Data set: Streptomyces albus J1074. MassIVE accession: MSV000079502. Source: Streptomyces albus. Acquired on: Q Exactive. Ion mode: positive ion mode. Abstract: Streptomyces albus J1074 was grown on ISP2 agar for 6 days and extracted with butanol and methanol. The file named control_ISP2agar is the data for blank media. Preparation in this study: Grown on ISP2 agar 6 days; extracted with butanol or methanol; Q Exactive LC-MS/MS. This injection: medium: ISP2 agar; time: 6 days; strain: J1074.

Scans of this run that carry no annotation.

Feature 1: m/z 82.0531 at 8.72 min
82.053 100
80.050 6

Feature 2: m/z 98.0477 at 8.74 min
98.048 100
81.071 4
81.045 77
80.050 5

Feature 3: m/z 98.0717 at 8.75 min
98.072 100
93.107 1
87.004 1
83.056 1
81.045 18

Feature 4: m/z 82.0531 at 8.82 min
82.066 63
82.053 100
82.049 40
81.045 48

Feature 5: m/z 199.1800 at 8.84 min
199.180 100
158.189 5
111.117 41
100.076 79
83.086 11

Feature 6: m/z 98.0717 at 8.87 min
98.072 100
87.004 2
83.056 1
81.070 1
81.045 19

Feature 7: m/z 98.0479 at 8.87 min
98.048 100
81.071 4
81.045 95

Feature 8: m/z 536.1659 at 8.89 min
447.346 2
415.036 10
359.028 10
344.976 20
299.061 100
283.029 2
281.050 12
239.095 8
225.043 4
223.064 6
221.084 3
167.055 29
149.045 16
91.058 9

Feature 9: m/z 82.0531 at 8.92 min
82.066 72
82.053 100
82.049 29
81.045 41

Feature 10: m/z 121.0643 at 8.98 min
121.064 86
93.070 25
91.055 11
81.045 100
80.050 2

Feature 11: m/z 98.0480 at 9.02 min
98.048 100
83.057 4
81.070 3
81.045 93

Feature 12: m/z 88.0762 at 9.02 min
88.113 60
88.096 30
88.076 100
88.022 9
